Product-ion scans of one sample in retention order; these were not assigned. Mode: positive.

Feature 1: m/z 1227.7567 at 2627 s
1227.748 100
1210.154 38
1140.142 24
913.381 20
1087.022 15
538.690 14
1167.981 13
1006.841 12
487.098 12
509.282 12
1185.833 12
503.196 10
945.620 10
1117.516 7
763.124 7
1040.751 7
1119.326 6
1153.440 4
898.564 4
1160.247 4
287.118 4
711.243 2
353.888 2

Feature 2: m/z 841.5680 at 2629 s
767.328 100
823.436 76
809.457 50
722.528 39
783.453 32
778.474 28
562.336 24
694.423 24
725.150 21
577.015 20
697.599 16
575.378 14
485.165 14
432.712 13
535.406 13
487.295 11
806.839 9
786.099 8
503.311 8
563.242 7
782.338 6
418.075 5
449.698 5

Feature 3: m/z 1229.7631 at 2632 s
1211.871 100
463.464 23
1166.393 19
1147.726 19
1139.243 17
1221.184 17
938.773 16
1225.125 14
998.744 14
1187.233 12
931.791 12
862.658 12
1184.587 12
779.506 10
872.467 10
1169.779 10
1212.853 10
928.727 9
865.349 9
915.469 9
1171.990 9
444.406 9
978.687 9
629.224 8
448.444 8
1096.072 8
1119.744 8
885.675 7

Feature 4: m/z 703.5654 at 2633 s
184.103 100
685.922 42
686.857 36
614.641 20
246.262 20
646.227 13
659.636 11
597.575 9
645.427 9
695.441 9
544.768 9
701.550 9
572.624 7
520.142 7
521.510 6
435.411 5
681.787 4

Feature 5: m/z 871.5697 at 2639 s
283.018 100
184.073 81
709.533 9
611.537 8
165.819 7
131.086 6
281.286 6
369.061 5
774.135 5
539.320 5
245.875 5
377.144 5
473.065 5
513.686 5

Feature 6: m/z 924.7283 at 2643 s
682.612 100
683.612 74
852.837 58
363.130 55
907.848 43
906.583 40
213.097 38
583.400 37
665.705 33
308.097 33
568.358 31
885.385 30
705.548 27
892.672 23
612.449 22
662.479 22
345.377 19
338.265 18
699.631 17
630.430 17
585.367 14
619.298 13
826.646 13
620.607 12
846.257 12
908.902 11
681.875 11
889.714 10

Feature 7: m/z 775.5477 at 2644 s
729.491 100
587.305 95
702.584 89
389.349 77
396.281 76
553.610 75
730.303 74
772.684 67
725.389 58
757.514 58
518.397 58
594.306 54
677.647 52
719.682 46
545.541 41
524.298 36
758.206 36
505.339 36
687.473 35
647.201 30
184.063 29
716.378 25
473.739 23
714.136 23
323.355 22

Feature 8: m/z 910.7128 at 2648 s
282.965 100
650.573 74
651.489 38
628.660 37
649.714 30
668.802 20
826.276 17
726.123 16
765.827 16
568.358 15
664.761 12
343.294 11
564.402 11
851.435 11
768.697 9
667.634 9
617.510 9
849.326 8
730.511 8
442.355 8
524.210 8
893.645 7
892.604 6
420.392 5
473.349 5
716.002 5

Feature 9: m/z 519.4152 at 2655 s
501.414 100
311.118 60
482.722 60
263.284 36
264.279 36
388.055 28
420.099 27
461.556 23
386.095 20
325.188 20
503.353 16
475.310 15
459.845 15
367.288 15
239.096 14
269.245 13
439.487 13
389.092 12
502.334 12
117.032 11
429.449 11
459.221 9
428.316 9
393.268 9
167.119 7
507.273 6
265.183 5
462.220 4

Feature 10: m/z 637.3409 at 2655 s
431.205 100
637.342 59
375.133 38
367.224 12
581.294 10
311.123 5
385.239 5
353.193 4
337.180 4
417.169 4
281.105 3
319.095 2
297.100 1
315.183 1
605.382 1
355.212 1

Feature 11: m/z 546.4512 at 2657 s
529.385 100
528.386 47
346.202 30
345.129 22
447.143 15
486.255 7
219.174 7
399.182 6
339.287 5
406.302 4
272.057 4
511.330 4
270.306 4
450.049 4
470.311 3
537.729 3
370.239 3
510.552 3
479.291 3
420.872 3
426.161 3
402.428 3
285.123 3
423.311 3
508.135 3
418.896 3
384.124 2
282.127 2

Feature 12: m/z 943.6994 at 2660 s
925.530 100
286.953 84
901.938 67
647.401 52
884.633 46
883.397 43
841.612 37
907.598 28
701.366 24
591.381 24
859.478 23
880.688 23
845.744 22
898.881 22
679.619 22
758.561 22
781.469 18
737.081 18
849.936 18
354.287 17
855.807 17
858.724 17
911.655 16
852.164 16
878.637 15
724.316 15
683.557 14
520.225 14

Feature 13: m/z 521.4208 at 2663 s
503.475 100
265.254 64
264.281 62
491.423 17
417.039 14
237.291 12
391.273 10
375.342 10
283.076 9
504.230 9
269.060 8
344.906 8
466.347 7
135.084 7
381.370 6
475.537 6
275.017 5
502.417 5
500.369 5
282.298 4
471.227 3
175.036 3
131.092 3
203.230 3
508.185 3
139.113 3
513.105 3
427.330 3

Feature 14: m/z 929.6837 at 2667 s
469.318 100
483.391 90
687.526 5
869.810 3
911.399 3
844.630 2
805.553 2
841.822 1
536.604 1
912.787 1
744.874 1
653.291 1
843.893 1
489.410 1

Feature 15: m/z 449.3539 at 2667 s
149.023 100
150.027 81
151.028 24
140.067 6
203.962 6
204.046 6
339.025 5
416.784 5
309.179 5
217.958 5
312.352 5

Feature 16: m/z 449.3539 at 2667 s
291.199 100
290.130 75
141.178 40
142.092 38
289.182 37
309.251 11
148.978 10
308.271 10
149.952 6
86.114 5
307.300 4
431.370 3
151.117 3
243.087 2
393.125 2
432.294 1
391.350 1

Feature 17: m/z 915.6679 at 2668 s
286.990 100
469.328 35
371.747 8
753.472 7
342.176 7
708.042 7
437.229 7
678.820 7
337.285 6
881.467 6
112.859 5

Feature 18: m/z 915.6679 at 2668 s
469.340 100
286.947 34
897.765 3
268.937 3
288.064 3
483.191 3
859.604 2
672.948 2
673.640 2
732.694 2
828.604 2
651.637 2
830.700 1
900.119 1
471.483 1
699.371 1
858.371 1
275.890 1

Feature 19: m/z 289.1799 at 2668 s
271.208 100
88.081 25
215.075 24
137.102 19
253.142 18
274.925 9
144.060 9
97.133 5

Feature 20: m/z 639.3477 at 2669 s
639.347 100
433.168 67
432.179 65
376.090 26
431.173 23
377.064 20
375.084 20
368.195 10
369.279 10
583.422 9
418.201 4
353.203 4
312.193 4
387.167 4
367.249 3
607.524 3
338.247 3
339.276 3
582.372 3
354.200 3
419.212 2
311.170 2
319.104 2
386.254 2
337.331 2
282.186 2
255.104 2
283.295 2

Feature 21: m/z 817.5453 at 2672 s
184.073 100
219.173 40
185.076 13
95.068 7
341.247 6
404.300 5
132.174 5
168.036 5
326.767 5
416.283 5
211.917 5
562.157 5
439.966 5
276.320 5
110.996 5
744.494 5
198.764 5

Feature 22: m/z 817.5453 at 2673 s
686.370 100
518.437 73
799.873 67
744.609 54
388.068 51
758.655 44
634.587 35
528.842 28
457.266 27
714.296 27
676.286 26
801.475 21
759.899 17
370.210 16
671.831 15
609.125 13
431.479 12
812.211 10
480.655 9
719.089 8

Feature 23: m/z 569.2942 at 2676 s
457.168 100
401.106 18
513.231 14
345.044 1

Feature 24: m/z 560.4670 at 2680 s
471.304 100
543.438 70
420.027 65
542.079 62
534.699 59
262.005 52
345.216 43
470.362 36
359.364 34
516.467 32
469.388 30
502.953 24
421.146 23
256.976 22
497.402 22
406.301 21
347.723 18
549.178 18
472.280 16
235.934 15
528.224 15
377.211 13
499.593 12
193.130 10

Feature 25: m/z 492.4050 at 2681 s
291.358 100
348.368 99
477.123 95
345.244 84
403.977 71
285.061 61
270.216 60
437.355 37
475.567 27
205.125 20

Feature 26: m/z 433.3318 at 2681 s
98.984 100
210.950 23
208.953 20
149.023 8
320.919 4
212.946 3
322.915 3

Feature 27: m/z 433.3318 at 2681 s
321.030 100
323.014 43
415.328 43
223.022 38
402.087 16
127.044 13
397.457 7

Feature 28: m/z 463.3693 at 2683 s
351.126 100
305.222 62
291.176 59
290.150 48
141.067 45
142.058 35
309.213 34
308.198 31
333.019 29
304.160 28
295.112 28
156.138 26
155.099 26
289.173 25
323.181 25
322.187 18
303.167 16
463.374 16
85.092 16
99.118 14
182.915 13
157.158 10
445.318 10
277.055 8
149.997 5
111.117 4
307.262 4
321.164 4

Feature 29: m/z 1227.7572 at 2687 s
1142.816 100
649.376 94
1156.920 85
1200.446 80
911.860 29
1142.203 23
1050.331 21
985.568 21
844.407 20
782.390 15
617.226 12
1164.353 12
413.312 12

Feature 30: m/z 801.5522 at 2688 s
184.073 100
255.232 31
256.235 14
185.076 9
182.870 6
668.525 6
765.378 6
614.807 5
129.082 5
584.939 5
140.179 5
694.373 5
225.958 4
291.235 4
233.871 4
535.598 4
105.067 4
147.130 4
128.851 4

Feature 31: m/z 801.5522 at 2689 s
783.718 100
255.307 96
184.159 88
742.446 46
256.209 43
745.342 35
741.630 29
774.764 25
782.056 24
784.803 22
515.486 20
219.220 19
369.023 18
387.452 17
305.134 16
677.681 16
305.973 15
609.641 14
541.361 14
415.286 14
251.200 12
501.362 11
495.166 11
551.718 11
563.359 10
765.665 10
714.014 10
769.415 9

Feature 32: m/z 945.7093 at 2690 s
484.360 100
485.398 74
483.447 43
681.502 32
685.634 21
927.529 15
682.612 15
887.742 12
689.277 12
369.364 9
663.538 9
885.771 8
590.192 7
657.461 7
913.583 7
834.534 7
489.359 6
907.676 6
785.012 6
858.725 6
702.710 6
918.538 5
620.209 5
688.495 5
845.955 5
871.819 5
759.894 5
731.481 5

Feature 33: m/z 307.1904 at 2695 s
148.987 100
289.167 37
141.186 26
166.994 20
70.934 8
99.137 7
250.939 6
150.062 4
122.871 2

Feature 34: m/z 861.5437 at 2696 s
282.967 100
601.596 42
283.954 38
579.495 32
285.008 24
600.647 15
577.676 13
578.542 10
619.670 8
599.562 7
265.016 4
604.389 3
591.330 3
763.432 2
605.531 2
843.770 2
843.033 2
618.580 2
759.875 2
699.433 2
817.542 2
806.634 2
596.388 2
676.522 2
736.719 1
266.092 1
769.544 1
747.569 1

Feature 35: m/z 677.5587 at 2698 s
659.391 100
654.174 96
647.022 91
574.345 80
633.507 73
319.181 66
184.003 60
579.387 59
217.191 34
636.509 33
626.991 29
531.299 20
330.799 15

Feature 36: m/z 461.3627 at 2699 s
289.080 100
303.070 72
141.017 62
307.118 47
155.046 43
321.143 32
99.079 23
85.077 14
148.957 4
97.106 2
167.035 1

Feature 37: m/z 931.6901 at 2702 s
286.946 100
470.351 32
484.472 24
485.383 23
483.396 22
471.360 19
469.461 16
667.757 9
675.271 8
913.881 8
914.848 7
883.836 5
915.473 4
896.653 4
557.420 4
887.669 4
763.445 3
803.510 3
901.629 3
847.624 3
895.715 3
594.192 3
873.458 3
524.445 3
533.517 3
912.658 3
899.467 3
845.681 3

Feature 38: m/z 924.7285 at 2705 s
924.738 100
706.511 56
488.267 33
707.551 25
668.158 23
906.690 16
916.772 15
613.246 15
762.495 12
746.730 10
545.314 10
763.467 10
565.384 9
817.528 9
661.285 9
519.359 9
725.574 9
419.445 8
811.232 8
579.880 8
313.213 8
484.478 7
298.878 7
643.208 7
753.797 7
593.306 7
467.379 7
364.409 6

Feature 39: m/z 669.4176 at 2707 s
613.375 100
651.414 22
545.547 15
440.430 12
641.855 9
341.252 9
553.580 9
653.467 8
418.951 8
635.683 8
441.410 7
444.466 7
614.252 6
416.901 6
510.124 6
369.267 6
507.168 5
535.337 5
593.863 5
489.570 4
521.422 4
147.040 3
395.333 3
609.902 3
569.562 3
415.740 3
598.498 2
329.849 2

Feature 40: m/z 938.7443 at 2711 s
881.631 100
938.744 97
920.879 57
631.367 21
657.697 21
896.726 20
343.884 17
317.096 16
695.606 16
882.623 15
784.554 15
523.207 14
694.711 13
678.610 13
806.408 11
557.031 10
679.619 10
736.569 10
555.433 10
374.009 7
794.767 7
793.680 6
426.240 5
361.912 5
556.395 5
932.657 5
696.479 5
602.346 4

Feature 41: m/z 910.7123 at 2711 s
283.019 100
628.536 14
284.022 14
184.073 13
650.517 11
265.009 4
339.286 2
95.086 2
649.500 2
203.052 2
218.957 2
627.532 2
578.483 2
457.055 2
394.284 1
205.187 1
102.965 1
110.947 1

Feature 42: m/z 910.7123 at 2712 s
650.511 100
282.912 22
649.514 19
628.599 13
284.078 8
892.641 5
668.557 4
627.544 2
893.602 2
652.212 2
854.578 2
850.591 1
654.438 1
836.527 1
567.330 1
868.799 1
667.399 1
824.722 1
895.481 1
864.557 1

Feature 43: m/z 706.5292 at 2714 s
184.073 100
185.077 23
186.078 10
125.000 3
104.107 1

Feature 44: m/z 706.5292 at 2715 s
184.097 100
185.026 30
533.418 18
612.875 14
483.442 14
518.467 12
451.336 11
293.866 11
482.554 10
689.327 10
559.925 10
477.437 10
367.291 9
588.786 9
591.485 9
417.352 8
563.315 8
611.478 8
690.454 8
701.165 6
377.346 5
462.089 5
537.507 5
580.319 5
592.656 4
186.113 4
519.442 3
619.726 3

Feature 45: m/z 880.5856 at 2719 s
286.990 100
184.073 43
305.001 7
463.215 6
538.521 5
719.464 4
625.271 4
268.979 4
603.295 3
337.044 2
320.334 2
463.302 2
174.026 2
691.365 2
505.662 2
713.537 2
206.871 2
194.771 2
711.954 2
346.371 2
697.865 2
156.197 2
731.358 2
435.763 2
449.969 2
694.978 2
306.333 2
167.107 2

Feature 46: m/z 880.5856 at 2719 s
287.030 100
556.563 11
821.730 10
862.564 10
625.636 10
184.053 8
638.622 7
599.226 5
603.423 5
620.552 4
822.943 4
285.087 4
642.137 4
437.267 3
759.384 3
718.641 3
751.739 3
793.677 3
547.480 3
701.177 3
695.695 3
819.803 3
875.561 3
268.958 3
778.797 3
863.726 2
798.600 2
577.507 2

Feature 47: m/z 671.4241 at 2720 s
661.955 100
611.373 69
615.443 55
184.014 51
653.618 44
652.606 41
598.683 36
541.436 32
442.240 29
635.375 28
573.377 28
417.275 28
607.332 27
644.261 27
605.441 21
547.633 20
488.401 18
373.211 17
530.473 16
454.888 16
535.553 14
349.173 14
641.243 12
318.273 12
543.368 12
612.648 12
355.790 12
245.154 9

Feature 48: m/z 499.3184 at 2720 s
443.177 100
387.115 29
367.146 4
366.022 1

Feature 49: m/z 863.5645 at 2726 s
863.558 100
845.670 42
603.622 30
283.174 18
285.046 15
804.775 10
571.231 9
602.283 9
380.330 8
284.070 8
678.561 7
734.973 7
778.522 7
836.777 6
823.339 6
733.613 6
723.683 6
577.532 6
339.408 6
796.537 6
624.211 6
525.351 5
803.565 5
701.388 5
828.767 5
337.903 5
726.544 5
771.620 4

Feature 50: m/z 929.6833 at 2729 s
483.344 100
469.435 78
911.644 10
912.754 4
559.531 4
669.717 3
541.414 3
573.423 3
894.406 3
385.179 3
792.694 2
839.640 2
888.971 2
671.620 2
569.427 2
723.526 2
767.645 2
779.896 2
470.117 2
806.831 2
856.086 2
831.732 2
591.377 1
568.396 1
901.247 1
562.516 1
762.964 1

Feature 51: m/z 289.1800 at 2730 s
271.212 100
179.131 15
219.109 14
172.214 12
109.051 10
245.160 7
247.175 6

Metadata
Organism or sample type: Homo sapiens
Mass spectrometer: LTQ Orbitrap Velos
Preparation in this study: MPLEx chloroform/methanol extraction of cell monolayers; lipid (organic) phase analysed by LC-MS/MS on an LTQ Orbitrap Velos, positive mode, C18 (HSST3) column.
Material: cultured lung cells, lipid extract
Method: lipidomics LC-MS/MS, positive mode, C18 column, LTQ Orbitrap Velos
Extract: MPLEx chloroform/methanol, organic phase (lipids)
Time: 0 h
Treatment: pandemic H1N1 influenza virus (Cal04)
Strain: Calu-3
Dataset: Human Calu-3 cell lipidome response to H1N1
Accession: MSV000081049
